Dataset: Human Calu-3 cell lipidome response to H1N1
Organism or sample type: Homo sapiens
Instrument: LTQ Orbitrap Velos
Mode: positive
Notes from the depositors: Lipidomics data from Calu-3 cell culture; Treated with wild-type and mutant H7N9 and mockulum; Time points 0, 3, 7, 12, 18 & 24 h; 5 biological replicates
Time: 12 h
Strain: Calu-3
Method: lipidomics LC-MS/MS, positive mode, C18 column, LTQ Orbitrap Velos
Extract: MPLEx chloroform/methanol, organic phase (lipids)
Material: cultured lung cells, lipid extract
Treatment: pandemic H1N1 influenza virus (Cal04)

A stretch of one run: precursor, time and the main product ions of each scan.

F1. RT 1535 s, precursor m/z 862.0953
TALL [above 30% of base peak]: 198.0804	774.6530	775.5858
MEDIUM [5-30%]: 676.6791	677.5231	801.5869	803.5238	843.6759	844.7166
SHORT [below 5%]: 776.8221

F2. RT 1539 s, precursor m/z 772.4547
TALL [above 30% of base peak]: 184.0934	554.3466	744.5597
MEDIUM [5-30%]: 283.2256	407.2584	435.3948	488.1146	525.4165	526.3679	552.3040	565.6953	572.5112	573.3956	617.4399	618.3165	619.6503	631.9501	686.9508	697.6333	700.4707	712.2700	713.6835	716.2997	734.4016	754.8455	755.6844
SHORT [below 5%]: 306.1891	369.2002

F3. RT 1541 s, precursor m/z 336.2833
TALL [above 30% of base peak]: 276.1674	295.2994	318.2381	319.2520
MEDIUM [5-30%]: 137.1268	138.1738	140.0052	151.1272	168.1100	179.1842	222.1644	234.2173	237.2808	247.1743	254.1784	261.2731	278.0157	290.3011	292.2537	300.1551	301.2065	304.3046	305.1342	308.2086	327.2853
SHORT [below 5%]: 193.1660	259.2685

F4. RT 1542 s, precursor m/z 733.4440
TALL [above 30% of base peak]: 184.0808	548.2241	604.3894	698.4323	716.5502
MEDIUM [5-30%]: 477.2526	545.4377	547.3124	586.2972	603.6669	642.3859	660.4634	672.7805	674.8137	675.5283	677.4457	715.4386
SHORT [below 5%]: 185.1066	621.5862	659.3999	687.3848	697.4012

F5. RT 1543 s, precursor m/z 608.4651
TALL [above 30% of base peak]: 591.4584
MEDIUM [5-30%]: 309.2399	498.1915	590.3830
SHORT [below 5%]: 497.1546

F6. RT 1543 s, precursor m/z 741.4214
TALL [above 30% of base peak]: 219.1710	220.1745	522.3293
MEDIUM [5-30%]: 146.9798	164.9169	170.0534	184.0710	303.1620	304.1645	477.2190	521.3253	523.3336	549.2707	550.2731	659.2759	681.4789	682.4824
SHORT [below 5%]: 492.8829

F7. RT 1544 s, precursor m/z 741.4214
TALL [above 30% of base peak]: 219.0878	220.1946	521.4175	522.3978	659.4020	681.5521	682.5844	723.4707	724.5819
MEDIUM [5-30%]: 303.1952	304.2202	388.9816	459.1921	523.4011	549.4160	550.4359	605.6433	619.4856	639.5146	642.5630	643.5772	656.4985	657.2922	680.5497	683.6200	698.2485	705.2406	715.6735

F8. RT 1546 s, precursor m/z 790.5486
TALL [above 30% of base peak]: 605.5953
MEDIUM [5-30%]: 591.5657	730.5165	731.6924	734.4800	772.5874
SHORT [below 5%]: 773.6780

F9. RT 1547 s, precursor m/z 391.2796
TALL [above 30% of base peak]: 148.9404	279.0761
MEDIUM [5-30%]: 113.0185	166.9293	251.0294	261.0388	373.3303
SHORT [below 5%]: 71.0844

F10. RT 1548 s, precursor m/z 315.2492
TALL [above 30% of base peak]: 101.0221	117.0683	298.2783
MEDIUM [5-30%]: 187.1081	254.2542	297.2940
SHORT [below 5%]: 131.8623	202.2163

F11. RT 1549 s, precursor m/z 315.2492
TALL [above 30% of base peak]: 100.9975	199.0744	297.2008	298.2655
MEDIUM [5-30%]: 99.1230	117.0531	187.1393	217.1893
SHORT [below 5%]: 213.1885	269.2252

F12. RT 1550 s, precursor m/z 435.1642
TALL [above 30% of base peak]: 98.9829	183.0390	228.9990
MEDIUM [5-30%]: 165.0286	210.9469	379.1014	435.1628
SHORT [below 5%]: 130.0844	208.9502	212.9437

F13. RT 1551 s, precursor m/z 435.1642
TALL [above 30% of base peak]: 228.9351	322.8817	379.1124
MEDIUM [5-30%]: 183.0792	320.9771	324.8663	417.4249
SHORT [below 5%]: 210.9189

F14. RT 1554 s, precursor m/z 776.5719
TALL [above 30% of base peak]: 184.1429	337.1839	591.1754	591.8115	692.0341	716.6783	733.5803	740.6389	749.6271	758.3633	759.5107
MEDIUM [5-30%]: 273.1784	392.3721	440.4781	492.4502	525.4109	552.4720	564.3704	582.3246	641.6284	664.3767	670.8420	678.8726	688.3541	693.2511	720.3810	742.4833	756.2085

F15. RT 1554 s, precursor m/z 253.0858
TALL [above 30% of base peak]: 108.9251	116.9663	168.9816	195.0329	229.9203
MEDIUM [5-30%]: 95.0840	109.0999	123.1154	126.9354	132.9609	150.9537	193.0002	196.1670	211.0270	235.1636	235.2013	239.9155
SHORT [below 5%]: 197.1138	207.2084

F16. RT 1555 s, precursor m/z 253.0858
TALL [above 30% of base peak]: 192.9827	194.9977	210.9764	235.1411
MEDIUM [5-30%]: 150.9878	169.0247	207.2538	210.1312	217.1865
SHORT [below 5%]: 176.9851	183.1302

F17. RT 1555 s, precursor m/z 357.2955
TALL [above 30% of base peak]: 267.9639	316.8535
MEDIUM [5-30%]: 95.0843	97.1000	109.0997	115.0373	121.0995	135.1148	149.1301	227.9218	247.2384	265.2489	287.0023	326.8487	339.2850
SHORT [below 5%]: 111.1153	123.1154	163.1459	296.2879

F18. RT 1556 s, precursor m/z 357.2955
TALL [above 30% of base peak]: 245.1442	265.2142	283.2254	339.2856
MEDIUM [5-30%]: 115.0948	132.9920	227.2358	247.2391
SHORT [below 5%]: 113.1540	321.2248

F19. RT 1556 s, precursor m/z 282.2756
TALL [above 30% of base peak]: 248.2418	266.2521	282.2753
MEDIUM [5-30%]: 95.0844	97.1000	98.1032	100.0742	109.0998	111.1153	114.0899	121.0994	122.1027	123.1151	128.1053	129.1087	135.1152	136.1183	149.1301	150.1331	164.1494	178.1649	185.1703	191.0213	199.1857	211.2028
SHORT [below 5%]: 110.1031	115.0934	125.0941

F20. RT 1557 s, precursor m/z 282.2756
TALL [above 30% of base peak]: 211.1223	266.2082
MEDIUM [5-30%]: 248.2303	265.1770

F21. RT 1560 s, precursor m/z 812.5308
TALL [above 30% of base peak]: 207.8779	605.6510	627.5630	714.6343	725.6038
MEDIUM [5-30%]: 454.2867	606.5577	645.6385	752.5040	753.6786	781.7443	794.4615	795.5065	803.8993

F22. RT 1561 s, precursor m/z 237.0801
TALL [above 30% of base peak]: 116.9665	195.0332
MEDIUM [5-30%]: 134.9767	237.0803

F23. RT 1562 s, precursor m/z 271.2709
TALL [above 30% of base peak]: 159.1469	231.9182
MEDIUM [5-30%]: 158.1514	181.0309	193.0193	229.9203	230.9243	241.9139
SHORT [below 5%]: 213.9075

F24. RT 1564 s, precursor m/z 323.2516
TALL [above 30% of base peak]: 305.2574
MEDIUM [5-30%]: 165.1441	183.0801	209.0463	211.0602	213.1431	221.2238	231.1167	239.0960	245.1624	246.1118	253.1306	263.1521	265.1689	267.1922	281.2766	287.2957	291.1859	295.2458	306.2180
SHORT [below 5%]: 189.1792	219.1059	223.1724	248.2975	249.1885	279.7101	293.0381

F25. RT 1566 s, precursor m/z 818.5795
TALL [above 30% of base peak]: 633.6788
MEDIUM [5-30%]: 731.6003	759.5875	800.5505
SHORT [below 5%]: 558.4141	645.5468	689.6121	708.5177	720.6853	733.3469	773.3904	801.6210

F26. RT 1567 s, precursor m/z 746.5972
TALL [above 30% of base peak]: 183.9704	605.5404
MEDIUM [5-30%]: 547.2816	728.5333	729.5048
SHORT [below 5%]: 631.4100	686.7260	727.6741

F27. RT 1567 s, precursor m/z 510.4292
TALL [above 30% of base peak]: 104.1056	133.0841
MEDIUM [5-30%]: 97.0998	111.1152	177.1094	184.0707	195.1196	239.1457	283.1709
SHORT [below 5%]: 117.0896	493.4037

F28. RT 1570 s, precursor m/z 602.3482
TALL [above 30% of base peak]: 602.3472
MEDIUM [5-30%]: 166.0199	219.1711	384.1841
SHORT [below 5%]: 241.1527

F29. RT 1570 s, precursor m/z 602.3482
TALL [above 30% of base peak]: 384.2072
MEDIUM [5-30%]: 165.9760	241.2064
SHORT [below 5%]: 219.1297

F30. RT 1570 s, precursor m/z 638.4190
TALL [above 30% of base peak]: 527.1765	583.2371
MEDIUM [5-30%]: 394.0832	395.0857	526.1766	582.2350
SHORT [below 5%]: 353.1835	354.1865	380.3100	393.0778

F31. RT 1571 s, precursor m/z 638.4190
TALL [above 30% of base peak]: 583.2917
MEDIUM [5-30%]: 582.2865

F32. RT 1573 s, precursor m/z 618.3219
TALL [above 30% of base peak]: 400.2745	513.6130	532.8508	559.2397	561.1205	600.5402
MEDIUM [5-30%]: 271.1032	305.2370	322.1223	353.1606	364.2878	382.1951	386.1528	389.3876	402.1732	418.2890	423.5172	473.7659	476.2537	528.0240	535.0464	554.6956	557.2563	558.2238	562.3206	573.4032	579.4730	586.3011

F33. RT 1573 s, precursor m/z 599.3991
TALL [above 30% of base peak]: 219.1711	220.1745	221.1775

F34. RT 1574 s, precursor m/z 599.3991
TALL [above 30% of base peak]: 219.1054	220.1303	221.0978	582.3470
MEDIUM [5-30%]: 526.3907	581.3075	590.9795
SHORT [below 5%]: 513.9178	525.4816

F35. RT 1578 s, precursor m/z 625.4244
TALL [above 30% of base peak]: 339.2960	406.1595	407.2110	607.3103	608.2742
MEDIUM [5-30%]: 240.1209	269.2112	293.9706	294.7960	313.2299	319.2517	324.7547	327.1392	337.2738	357.1266	369.0841	437.2915	441.2399	477.7667	488.8701	491.3099	493.3988	517.4134	540.6257	565.4760	566.3502	567.2219	568.0164

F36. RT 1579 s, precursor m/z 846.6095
TALL [above 30% of base peak]: 661.6606	786.4818
MEDIUM [5-30%]: 605.5778	628.3363	662.4721	759.6171	828.5046
SHORT [below 5%]: 564.3438	660.4367	701.6897	837.4683

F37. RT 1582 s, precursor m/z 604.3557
TALL [above 30% of base peak]: 166.0565	384.1790	385.2002	386.2840
MEDIUM [5-30%]: 167.0618	184.0484	219.1438	241.1603	586.4099

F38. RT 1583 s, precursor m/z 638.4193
TALL [above 30% of base peak]: 582.2366
MEDIUM [5-30%]: 393.0816	394.0828	525.1714	526.1747	581.2352

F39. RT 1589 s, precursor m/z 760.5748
TALL [above 30% of base peak]: 184.0092
MEDIUM [5-30%]: 575.5588	588.4298	742.4484	743.6222
SHORT [below 5%]: 505.1748

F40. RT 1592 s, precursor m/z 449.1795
TALL [above 30% of base peak]: 242.9729
MEDIUM [5-30%]: 146.9500	285.1512	393.1014	417.1512

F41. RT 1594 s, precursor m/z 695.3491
TALL [above 30% of base peak]: 184.0705	506.3430
MEDIUM [5-30%]: 98.8901	144.9602	161.9905	183.8464	185.0744	186.0752	299.8432	328.7242	438.2112	505.3421

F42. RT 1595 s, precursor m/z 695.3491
TALL [above 30% of base peak]: 184.0059	506.4327	597.5613	610.1855	635.3818	676.6315	677.5400
MEDIUM [5-30%]: 298.3635	327.2080	397.3346	413.3113	437.2402	507.4783	510.6813	511.3424	532.5701	553.9327	575.4316	591.9131	601.5696	621.4357	636.4743	639.4097	650.1932	657.5802	667.9898	678.5084	687.4085

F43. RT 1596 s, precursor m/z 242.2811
TALL [above 30% of base peak]: 147.0455	165.0777	224.2005	225.1558
MEDIUM [5-30%]: 83.0900	124.1194	157.1737	158.0937	161.9791	182.0829	186.1801	189.1936	196.1225	200.1187	206.2507	212.9949
SHORT [below 5%]: 113.1216	137.9882	183.1975

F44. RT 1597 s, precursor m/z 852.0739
TALL [above 30% of base peak]: 833.9769	835.1284
MEDIUM [5-30%]: 645.7288	667.6354	764.4484	765.5184	791.5469	792.7014	793.7430
SHORT [below 5%]: 809.2357

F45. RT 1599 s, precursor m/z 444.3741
TALL [above 30% of base peak]: 325.2960	358.9786	426.3833	427.3031
MEDIUM [5-30%]: 113.0047	136.1469	167.0985	205.1605	211.8063	217.2725	283.1934	293.1729	300.1147	311.3417	323.1386	344.3062	345.0143	358.2057	382.3256	384.2255	385.2901	386.1741	387.3196	389.0580	396.0641	401.7332	435.1938	435.8970

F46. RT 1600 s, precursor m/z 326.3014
TALL [above 30% of base peak]: 88.0793	326.3052
MEDIUM [5-30%]: 266.0585	267.0524	308.2011	309.2396
SHORT [below 5%]: 95.0868	183.1350	240.1765	251.0883	284.1483	290.2809

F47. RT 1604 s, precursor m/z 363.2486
TALL [above 30% of base peak]: 149.0211
MEDIUM [5-30%]: 95.0844	109.0996	119.0832	119.9282	123.1149	133.0848	137.1306	214.0929	251.0441	274.7574	310.7424	322.8464	345.3004

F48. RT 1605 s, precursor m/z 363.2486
TALL [above 30% of base peak]: 99.0610	247.0474
MEDIUM [5-30%]: 149.0382	265.2108	345.3221

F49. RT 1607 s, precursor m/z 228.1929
TALL [above 30% of base peak]: 175.1140	193.1124	211.1452
MEDIUM [5-30%]: 210.1731

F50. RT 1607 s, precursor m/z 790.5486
TALL [above 30% of base peak]: 605.5812
MEDIUM [5-30%]: 184.0376	591.5276	649.6545	731.6439	754.4774	772.4062	773.6417
SHORT [below 5%]: 392.3344	686.6263	703.7781	729.6357

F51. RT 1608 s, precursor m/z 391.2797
TALL [above 30% of base peak]: 148.9732	167.0290	299.2509	373.2758
MEDIUM [5-30%]: 115.0498	119.0119	130.9945	133.0652	195.0461	251.0021	279.2177	281.2705	317.3224	355.4178
SHORT [below 5%]: 331.1398
